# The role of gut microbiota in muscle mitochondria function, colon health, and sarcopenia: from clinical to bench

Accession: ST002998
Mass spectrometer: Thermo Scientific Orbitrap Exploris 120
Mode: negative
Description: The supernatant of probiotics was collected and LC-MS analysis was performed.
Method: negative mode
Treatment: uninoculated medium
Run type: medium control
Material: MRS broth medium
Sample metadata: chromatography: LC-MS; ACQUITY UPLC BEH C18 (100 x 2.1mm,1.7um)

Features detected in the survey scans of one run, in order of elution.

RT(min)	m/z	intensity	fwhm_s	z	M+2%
3.44	1120.0	8.0e5	2	-	-
3.44	198.1	7.8e5	7	-	-
3.44	874.0	7.6e5	3	-	-
3.44	833.0	7.5e5	3	-	-
3.44	537.0	7.4e5	3	-	-
3.44	944.0	7.2e5	4	-	-
3.44	838.0	6.5e5	3	-	-
3.44	850.5	6.3e5	3	-	-
3.44	1002.1	6.2e5	3	-	-
3.44	1125.1	6.1e5	3	-	-
3.44	956.0	6.1e5	3	-	-
3.44	862.5	5.6e5	3	-	-
3.44	455.0	5.4e5	5	-	-
3.44	915.0	5.2e5	4	-	-
3.44	961.6	5.1e5	3	-	-
3.44	932.5	4.5e5	3	-	-
3.44	879.5	4.4e5	3	-	-
3.44	997.5	3.7e5	4	-	-
3.44	968.0	3.4e5	4	-	-
3.46	591.0	1.6e6	6	-	-
3.46	1009.0	1.4e6	4	-	-
3.46	792.0	1.1e6	3	-	-
3.46	710.0	9.6e5	3	-	-
3.46	751.0	8.3e5	4	-	-
3.46	698.5	7.9e5	3	-	-
3.46	373.0	7.8e5	5	-	-
3.46	288.0	7.2e5	4	-	-
3.46	780.5	6.8e5	3	-	-
3.46	891.5	6.0e5	3	-	-
3.46	1173.0	5.6e5	4	-	-
3.46	452.0	5.6e5	4	-	-
3.46	763.0	5.3e5	7	-	-
3.46	557.1	5.2e5	6	-	-
3.46	886.0	5.0e5	3	-	-
3.46	269.1	4.5e5	3	-	-
3.46	485.0	4.3e5	5	-	-
3.46	686.5	4.3e5	4	-	-
3.46	673.0	3.8e5	4	-	-
3.46	534.0	3.5e5	5	-	-
3.46	82.1	3.4e5	3	-	-
3.46	82.0	2.6e5	5	-	-
3.47	263.0	1.3e6	6	-	-
3.47	856.1	1.3e6	3	-	-
3.47	423.1	1.0e6	3	-	-
3.47	587.1	9.0e5	3	-	-
3.47	505.1	9.0e5	3	-	-
3.47	821.5	7.2e5	8	-	-
3.47	697.0	6.5e5	5	-	-
3.47	187.1	5.9e5	5	-	-
3.47	779.0	5.2e5	5	-	-
3.47	751.5	4.4e5	3	-	-
3.48	74.0	1.5e6	4	-	-
3.48	341.1	7.4e5	3	-	-
3.48	222.0	6.6e5	5	-	-
3.48	845.0	6.4e5	5	-	-
3.49	653.3	1.0e6	5	1	-
3.49	321.1	5.4e5	7	-	-
3.49	251.1	3.8e5	6	-	-
3.49	628.0	3.2e5	3	-	-
3.49	253.1	3.0e5	3	-	-
3.49	681.0	2.9e5	4	-	-
3.49	679.3	2.6e5	3	-	-
3.49	360.1	2.2e5	4	-	-
3.50	191.1	1.3e6	3	-	-
3.50	710.4	1.1e6	3	1	-
3.50	226.1	1.1e6	3	-	-
3.50	344.2	1.1e6	3	-	-
3.50	247.0	1.1e6	3	-	-
3.50	724.4	9.6e5	3	1	-
3.50	273.1	8.1e5	6	-	-
3.50	372.1	7.4e5	7	-	-
3.50	624.3	5.3e5	2	-	-
3.50	463.2	4.4e5	7	-	-
3.50	485.2	3.5e5	4	-	-
3.50	329.0	3.1e5	3	-	-
3.50	472.2	2.7e5	3	-	-
3.50	386.2	2.4e5	5	-	-
3.50	582.3	1.3e5	5	-	-
3.51	147.0	1.3e6	3	-	-
3.51	286.2	1.2e6	3	-	-
3.51	242.1	9.6e5	2	-	-
3.51	429.2	8.8e5	3	1	-
3.51	129.0	7.5e5	3	-	-
3.51	75.0	6.2e5	5	-	-
3.51	505.3	3.5e5	5	-	-
3.51	296.1	3.4e5	3	-	-
3.51	239.1	3.1e5	3	-	-
3.51	339.1	3.0e5	3	-	-
3.51	420.2	2.8e5	3	-	-
3.51	424.2	2.7e5	4	-	-
3.51	368.2	2.6e5	3	-	-
3.51	211.1	2.4e5	2	-	-
3.51	481.2	2.4e5	3	-	-
3.51	149.0	2.4e5	8	-	-
3.51	460.2	1.7e5	3	-	-
3.51	545.2	1.6e5	3	-	-
3.51	210.1	1.2e5	3	-	-
3.52	438.2	1.2e6	3	1	-
3.52	523.2	7.8e5	3	-	-
3.52	281.1	7.7e5	4	-	-
3.52	319.1	5.7e5	3	-	-
3.52	415.2	2.9e5	3	-	-
3.52	500.3	2.8e5	3	-	-
3.52	945.4	2.6e5	5	-	-
3.52	337.1	2.6e5	5	-	-
3.52	323.1	2.5e5	5	-	-
3.52	554.3	2.3e5	3	-	-
3.52	379.1	2.0e5	4	-	-
3.52	436.2	2.0e5	5	-	-
3.52	688.3	1.3e5	5	-	-
3.52	655.3	1.2e5	5	-	-
3.52	670.3	7.8e4	4	-	-
3.52	108.0	7.6e4	3	-	-
3.53	241.1	1.2e6	3	-	-
3.53	633.3	5.6e5	3	1	-
3.53	227.1	5.2e5	5	-	-
3.53	369.1	5.2e5	4	-	-
3.53	666.3	4.0e5	3	1	-
3.53	283.3	2.7e5	6	-	-
3.53	691.3	2.0e5	4	-	-
3.53	281.2	1.5e5	49	-	-
3.53	354.2	1.4e5	3	-	-
3.53	311.1	6.8e4	4	-	-
3.54	516.2	1.5e6	3	1	-
3.54	272.1	1.1e6	5	-	-
3.54	441.2	1.0e6	3	-	-
3.54	262.1	9.6e5	4	-	-
3.54	392.2	7.8e5	4	-	-
3.54	393.2	4.9e5	3	-	-
3.54	144.1	3.8e5	3	-	-
3.54	602.3	2.8e5	3	1	-
3.54	583.3	2.7e5	5	-	-
3.54	184.1	1.8e5	3	-	-
3.54	502.8	1.7e5	3	-	-
3.54	314.1	1.2e5	5	-	-
3.55	232.1	1.6e6	3	-	-
3.55	590.3	1.2e6	4	1	-
3.55	400.2	5.8e5	3	-	-
3.55	471.2	4.6e5	5	-	-
3.55	417.2	4.1e5	5	-	-
3.55	287.1	3.7e5	5	-	-
3.55	493.2	3.2e5	7	-	-
3.55	234.1	2.1e5	5	-	-
3.55	182.0	2.0e5	3	-	-
3.55	492.2	1.8e5	3	-	-
3.55	744.3	1.4e5	3	-	-
3.55	555.2	1.3e5	4	-	-
3.55	402.1	1.3e5	4	-	-
3.55	888.4	8.2e4	3	-	-
3.55	566.3	7.6e4	3	-	-
3.55	96.0	6.5e4	7	-	-
3.57	559.3	1.4e6	3	1	-
3.57	156.0	1.4e6	3	1	-
3.57	455.2	1.2e6	3	1	-
3.57	367.1	1.2e6	5	-	-
3.57	428.2	1.2e6	3	-	-
3.57	128.0	9.1e5	7	-	-
3.57	285.1	8.6e5	3	-	-
3.57	180.1	7.7e5	4	-	-
3.57	278.1	7.3e5	11	1	-
3.57	556.2	5.6e5	3	-	-
3.57	114.1	5.4e5	6	-	-
3.57	329.2	4.8e5	6	-	-
3.57	83.0	3.9e5	6	-	-
3.57	324.1	3.4e5	3	-	-
3.57	146.0	3.3e5	7	-	-
3.57	366.1	3.2e5	8	-	-
3.57	253.1	3.0e5	5	-	-
3.57	738.3	2.4e5	3	-	-
3.57	275.1	2.3e5	7	-	-
3.57	661.3	2.3e5	6	-	-
3.57	615.2	2.0e5	3	-	-
3.57	719.3	1.6e5	3	-	-
3.57	256.1	1.6e5	5	-	-
3.57	596.3	1.5e5	5	-	-
3.57	581.2	1.5e5	3	-	-
3.57	790.4	1.3e5	3	-	-
3.57	558.3	1.3e5	4	-	-
3.57	643.3	1.1e5	7	-	-
3.57	790.9	1.1e5	7	-	-
3.57	899.4	9.0e4	3	-	-
3.57	496.3	8.6e4	3	-	-
3.57	894.4	8.1e4	6	-	-
3.57	709.3	7.0e4	8	-	-
3.58	299.1	1.6e6	3	1	-
3.58	422.2	1.2e6	4	-	-
3.58	586.3	8.0e5	5	1	-
3.58	519.3	7.2e5	5	1	-
3.58	609.3	7.2e5	3	1	-
3.58	703.3	6.5e5	5	1	-
3.58	577.3	5.2e5	4	-	-
3.58	378.2	4.7e5	4	-	-
3.58	458.2	4.1e5	3	-	-
3.58	185.1	3.5e5	13	-	-
3.58	238.1	3.5e5	3	-	-
3.58	668.3	3.4e5	4	1	-
3.58	511.3	2.5e5	5	-	-
3.58	682.3	2.4e5	3	-	-
3.58	434.2	1.8e5	3	-	-
3.58	711.3	1.3e5	5	1	-
3.58	237.1	1.3e5	6	-	-
3.58	614.3	1.1e5	3	-	-
3.58	681.4	1.0e5	13	-	-
3.58	437.2	9.1e4	3	-	-
3.58	380.1	8.0e4	3	-	-
3.58	110.0	7.9e4	19	-	-
3.58	462.2	7.4e4	9	-	-
3.58	656.3	6.7e4	6	-	-
3.59	172.1	1.6e6	4	-	-
3.59	242.1	1.4e6	3	-	-
3.59	301.1	1.1e6	3	-	-
3.59	489.2	6.5e5	3	1	10
3.59	330.2	6.3e5	6	1	-
3.59	546.2	5.3e5	4	-	-
3.59	267.1	4.6e5	4	-	-
3.59	477.1	4.4e5	3	-	-
3.59	577.8	3.8e5	4	-	-
3.59	538.3	3.7e5	3	-	-
3.59	264.1	3.3e5	3	-	-
3.59	168.0	3.2e5	3	-	-
3.59	328.1	3.0e5	4	-	-
3.59	626.3	2.8e5	3	-	-
3.59	470.2	2.7e5	3	-	-
3.59	204.0	2.6e5	4	-	-
3.59	387.2	2.4e5	4	-	-
3.59	427.2	2.1e5	5	-	-
3.59	684.3	1.8e5	5	-	-
3.59	410.1	1.7e5	5	-	-
3.59	86.0	1.5e5	9	-	-
3.59	433.1	1.5e5	4	-	-
3.59	564.3	1.4e5	6	-	-
3.59	639.3	1.3e5	3	-	-
3.59	515.1	1.1e5	3	-	-
3.59	991.5	1.1e5	3	-	-
3.59	396.1	1.0e5	7	-	-
3.59	138.0	1.0e5	11	-	-
3.59	580.8	9.8e4	5	-	-
3.59	297.1	9.4e4	10	-	-
3.59	533.3	8.2e4	5	-	-
3.59	473.2	7.9e4	5	-	-
3.59	694.3	7.6e4	10	-	-
3.59	440.2	7.4e4	5	-	-
3.60	414.2	7.1e5	3	-	-
3.60	255.2	6.5e5	15	-	-
3.60	158.0	5.8e5	5	-	-
3.60	475.2	3.7e5	7	-	-
3.60	135.0	2.9e5	10	-	-
3.60	528.2	2.8e5	3	-	-
3.60	503.2	2.8e5	3	-	-
3.60	288.1	2.6e5	5	-	-
3.60	486.2	2.4e5	3	-	-
3.60	309.1	2.2e5	6	-	-
3.60	648.3	1.7e5	3	-	-
3.60	284.3	8.7e4	16	-	-
3.61	632.2	1.4e6	3	-	-
3.61	254.1	1.4e6	3	-	-
3.61	611.3	6.7e5	4	-	-
3.61	360.2	6.6e5	4	-	-
3.61	676.3	4.6e5	4	-	-
3.61	217.1	3.9e5	7	-	-
3.61	404.1	3.4e5	3	-	-
3.61	604.3	2.7e5	6	-	-
3.61	501.2	2.6e5	3	-	-
3.61	483.1	2.5e5	3	-	-
3.61	521.2	2.4e5	3	1	-
3.61	649.2	2.0e5	3	-	-
3.61	336.1	1.8e5	7	-	-
3.61	620.2	1.0e5	3	-	-
3.62	240.1	9.8e5	3	-	-
3.62	346.2	9.8e5	4	-	-
3.62	282.1	6.4e5	3	-	-
3.62	303.1	6.0e5	3	-	-
3.62	606.3	5.8e5	3	1	-
3.62	228.1	5.7e5	3	-	-
3.62	376.2	5.4e5	3	-	-
3.62	218.1	5.2e5	3	-	-
3.62	457.2	4.8e5	4	-	-
3.62	544.2	3.8e5	2	-	-
3.62	413.1	2.3e5	3	-	-
3.62	484.2	2.2e5	3	-	-
3.62	580.3	2.1e5	4	-	-
3.62	376.7	2.0e5	3	-	-
3.62	676.8	1.7e5	4	-	-
3.62	502.2	1.6e5	5	-	-
3.62	384.1	1.3e5	4	-	-
3.62	598.3	1.1e5	8	1	-
3.62	990.5	9.4e4	3	-	-
3.62	740.4	6.5e4	3	-	-
3.63	751.4	1.4e6	3	1	27
3.63	356.1	8.5e5	4	-	-
3.63	209.1	7.1e5	4	-	-
3.63	305.6	7.0e5	3	-	-
3.63	537.2	4.4e5	3	-	-
3.63	494.7	3.2e5	3	-	-
3.63	283.3	3.1e5	17	-	-
3.63	829.4	2.3e5	4	1	-
3.63	693.3	1.7e5	5	-	-
3.63	714.3	1.6e5	7	-	-
3.63	214.1	1.1e5	11	-	-
3.63	594.3	1.1e5	9	-	-
3.63	804.4	1.0e5	4	-	-
3.63	183.0	9.7e4	5	-	-
3.63	224.1	6.7e4	7	-	-
3.64	375.2	1.0e6	3	-	-
3.64	554.3	8.6e5	4	1	-
3.64	441.2	6.1e5	4	1	-
3.64	260.1	5.9e5	3	-	-
3.64	365.1	5.0e5	5	-	-
3.64	295.1	4.6e5	3	-	-
3.64	852.4	4.1e5	3	1	-
3.64	467.2	4.0e5	4	1	-
3.64	375.7	3.2e5	2	-	-
3.64	605.3	2.9e5	7	-	-
3.64	733.3	2.8e5	5	-	-
3.64	449.2	2.7e5	7	-	-
3.64	431.2	2.6e5	7	-	-
3.64	665.3	1.4e5	3	-	-
3.64	584.3	1.1e5	7	-	-
3.64	989.5	8.1e4	3	-	-
3.65	571.1	1.0e6	3	1	9
3.65	205.0	6.5e5	5	-	-
3.65	716.4	5.3e5	3	1	-
3.65	215.1	3.7e5	3	-	-
3.65	671.3	3.1e5	3	-	-
3.65	368.1	2.6e5	3	-	-
3.65	421.7	2.4e5	3	-	-
3.65	473.2	2.4e5	3	-	-
3.65	277.1	1.6e5	6	-	-
3.65	515.2	1.0e5	5	-	-
3.65	844.4	8.9e4	11	-	-
3.65	575.3	8.8e4	7	-	-
3.65	570.2	8.5e4	7	-	-
3.65	412.7	8.1e4	6	-	-
3.65	335.1	7.2e4	11	-	-
3.65	789.4	5.0e4	4	-	-
3.67	381.2	1.7e6	3	1	10
3.67	373.2	1.7e6	3	-	-
3.67	302.1	1.6e6	4	-	-
3.67	225.1	1.4e6	3	-	-
3.67	285.1	1.0e6	3	-	-
3.67	258.1	8.9e5	5	-	-
3.67	305.1	6.8e5	4	-	-
3.67	393.1	6.3e5	3	-	-
3.67	361.1	6.1e5	4	1	-
3.67	389.2	4.6e5	3	-	-
3.67	710.3	4.5e5	3	-	-
3.67	251.1	4.3e5	3	-	-
3.67	265.1	3.5e5	3	-	-
3.67	408.2	3.5e5	3	1	-
3.67	377.2	3.2e5	3	-	-
3.67	220.1	3.1e5	7	-	-
3.67	444.2	2.7e5	9	-	-
3.67	289.1	2.6e5	8	-	-
3.67	667.3	2.5e5	3	-	-
3.67	283.1	2.5e5	4	-	-
3.67	590.8	2.4e5	6	1	-
3.67	173.0	2.4e5	3	-	-
3.67	447.2	2.3e5	5	-	-
3.67	479.2	2.3e5	3	-	-
3.67	443.2	2.3e5	3	-	-
3.67	140.0	2.2e5	4	-	-
3.67	153.0	2.2e5	4	-	-
3.67	647.3	2.2e5	7	-	-
3.67	284.1	2.2e5	5	-	-
3.67	631.3	2.1e5	4	-	-
3.67	144.1	1.9e5	10	-	-
3.67	380.1	1.9e5	3	-	-
3.67	315.2	1.9e5	4	-	-
3.67	276.1	1.9e5	4	-	-
3.67	762.4	1.8e5	3	-	-
3.67	603.3	1.7e5	4	-	-
3.67	206.1	1.7e5	4	-	-
3.67	349.1	1.7e5	3	-	-
3.67	433.2	1.7e5	3	-	-
3.67	325.1	1.7e5	3	-	-
3.67	266.1	1.6e5	3	-	-
3.67	488.2	1.5e5	10	-	-
3.67	574.3	1.4e5	3	-	-
3.67	525.2	1.4e5	3	-	-
3.67	674.3	1.3e5	4	-	-
3.67	476.2	1.1e5	9	-	-
3.67	396.2	1.1e5	10	-	-
3.67	321.1	9.5e4	5	-	-
3.67	825.4	9.4e4	5	-	-
3.67	1046.5	6.5e4	3	-	-
3.67	630.2	6.2e4	8	-	-
3.67	567.3	5.5e4	8	-	-
3.68	470.2	1.2e6	3	-	-
3.68	115.0	1.1e6	3	-	-
3.68	218.0	1.1e6	3	-	-
3.68	403.2	7.9e5	3	-	-
3.68	201.1	7.9e5	3	-	-
3.68	250.1	7.1e5	3	-	-
3.68	378.2	5.5e5	3	-	-
3.68	186.0	5.2e5	5	-	-
3.68	95.0	3.9e5	3	-	-
3.68	261.1	3.6e5	3	-	-
3.68	677.3	3.3e5	3	1	-
3.68	296.1	3.2e5	3	-	-
3.68	227.1	3.2e5	3	-	-
